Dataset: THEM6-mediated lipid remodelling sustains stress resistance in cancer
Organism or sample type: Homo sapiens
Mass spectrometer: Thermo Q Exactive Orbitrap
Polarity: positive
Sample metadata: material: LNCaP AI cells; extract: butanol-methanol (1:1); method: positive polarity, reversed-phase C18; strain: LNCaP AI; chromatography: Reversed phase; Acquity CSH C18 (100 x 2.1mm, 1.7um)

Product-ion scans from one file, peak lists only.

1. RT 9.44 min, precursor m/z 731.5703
mz,intensity
340.2935,100
184.0735,89
341.2960,53
339.2895,42
392.2814,40
342.2990,26
391.2797,21
591.5345,17
59.0495,13
691.5092,13
580.0992,12
442.8458,12
499.9202,11
266.2584,10
107.9662,10

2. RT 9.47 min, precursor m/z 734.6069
mz,intensity
184.0735,100
734.6069,3

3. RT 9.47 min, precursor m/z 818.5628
mz,intensity
184.0731,100
164.0079,74
677.5494,60
633.5787,42
818.5510,16
775.5161,15
655.5612,13
120.9661,12
59.0494,11
483.3693,10
65.0370,7

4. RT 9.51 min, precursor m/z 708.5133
mz,intensity
607.3881,100
551.3259,89
663.4481,33
495.2684,30
424.4767,23
68.9527,20
139.1555,17
54.0452,14

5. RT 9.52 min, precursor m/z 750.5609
mz,intensity
88.1122,100
707.5010,12
164.0084,11
120.9664,5
609.5188,4

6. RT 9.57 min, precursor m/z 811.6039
mz,intensity
184.0734,100
146.9818,6
628.5367,5
86.0964,4
811.5976,3

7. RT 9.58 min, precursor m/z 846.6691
mz,intensity
184.0735,100
661.6013,14
788.6165,11

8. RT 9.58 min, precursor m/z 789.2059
mz,intensity
184.0734,100
185.0770,5

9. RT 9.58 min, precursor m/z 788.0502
mz,intensity
184.0734,100

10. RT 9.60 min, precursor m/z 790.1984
mz,intensity
184.0735,100
185.0770,15

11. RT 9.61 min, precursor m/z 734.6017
mz,intensity
184.0736,100

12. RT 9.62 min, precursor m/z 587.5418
mz,intensity
121.1013,100
521.1757,98
230.7728,85
95.0854,85
466.3478,84
69.0337,73
147.0566,69
139.1708,68
106.0144,63

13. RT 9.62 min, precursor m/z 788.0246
mz,intensity
184.0735,100

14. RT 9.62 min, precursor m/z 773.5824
mz,intensity
184.0735,100
632.5602,30
342.3094,12
185.0770,11
343.3112,10
631.5576,9
630.5563,9
341.3043,8
344.3119,6

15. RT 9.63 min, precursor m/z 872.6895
mz,intensity
184.0735,100
814.6332,7
816.4968,4
675.5507,4
114.0229,4

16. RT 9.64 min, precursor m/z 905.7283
mz,intensity
184.0734,100
788.6107,11
736.9636,8
411.3268,7
507.4577,7
349.6917,7
384.2514,7
753.8604,7
107.9741,6
87.0711,6

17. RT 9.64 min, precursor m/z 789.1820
mz,intensity
184.0735,100
185.0770,4

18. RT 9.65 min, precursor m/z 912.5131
mz,intensity
814.5338,100
91.3744,12
587.3947,4
123.6163,4

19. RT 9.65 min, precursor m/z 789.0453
mz,intensity
184.0735,100

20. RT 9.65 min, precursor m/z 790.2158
mz,intensity
184.0735,100
185.0771,16

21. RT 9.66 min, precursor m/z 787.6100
mz,intensity
184.0734,100

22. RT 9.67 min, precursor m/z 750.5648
mz,intensity
88.1122,100

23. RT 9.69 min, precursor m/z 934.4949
mz,intensity
814.5341,100
653.5513,10
836.6044,10
777.5383,7
154.9165,6
417.1268,5
140.1609,5
741.2822,5
550.5997,5
134.8464,5
279.2196,5
141.8895,4

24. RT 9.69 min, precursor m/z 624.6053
mz,intensity
59.0608,100
292.8360,4
284.7678,3

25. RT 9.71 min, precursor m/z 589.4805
mz,intensity
512.0587,100
293.9733,77
80.0525,75

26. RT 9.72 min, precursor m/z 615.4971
mz,intensity
615.4968,100
437.0948,5
412.9361,4
125.8979,4
598.7891,4
99.8773,3
185.1309,3
119.8577,3
59.0491,3

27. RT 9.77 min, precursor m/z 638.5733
mz,intensity
91.3746,100
179.7150,16
62.3511,16
85.5712,14
69.5844,14
68.5345,13
78.2273,13
55.4941,12

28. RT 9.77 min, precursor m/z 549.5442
mz,intensity
264.2687,100
265.2712,99
236.2377,39
237.2415,30
282.2795,16
252.2687,14
198.1400,9
294.8447,8
278.6928,8

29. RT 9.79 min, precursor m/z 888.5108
mz,intensity
790.5340,100
790.3985,4

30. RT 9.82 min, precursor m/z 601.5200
mz,intensity
601.5156,100
133.0862,24
95.0857,20
89.0600,14
197.0485,13
200.0165,13
67.0545,10

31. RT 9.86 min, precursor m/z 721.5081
mz,intensity
59.0608,100
184.0735,11
157.0509,6
166.9897,5
83.9826,4

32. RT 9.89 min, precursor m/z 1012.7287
mz,intensity
1012.7281,100
262.2526,5
362.8408,5
94.8651,4
133.1560,4

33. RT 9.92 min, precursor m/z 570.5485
mz,intensity
570.5469,100
89.0599,12
272.2964,10
369.2223,9
133.0863,9
83.0857,8
85.1011,8
71.0858,8
170.0487,8
283.7597,8
57.0702,8
59.0450,7

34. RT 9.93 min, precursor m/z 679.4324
mz,intensity
511.2438,100
567.3065,7
455.1781,6
283.2784,6
588.9500,5
149.1576,5
513.4616,5
176.1413,5
76.9345,4

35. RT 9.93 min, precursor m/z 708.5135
mz,intensity
551.3276,100
607.3883,86
663.4550,35
495.2668,30
229.2014,21
653.1746,19
165.0508,19
191.9071,17
388.2209,17

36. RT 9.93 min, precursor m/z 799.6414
mz,intensity
184.0735,100
185.0771,5

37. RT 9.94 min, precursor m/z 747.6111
mz,intensity
184.0735,100
606.5554,63
185.0773,15
605.5449,5

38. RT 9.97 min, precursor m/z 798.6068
mz,intensity
184.0735,100
657.5811,3

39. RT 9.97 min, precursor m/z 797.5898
mz,intensity
184.0735,100
656.5706,27
657.5781,7

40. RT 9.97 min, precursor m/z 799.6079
mz,intensity
184.0735,100
185.0771,9
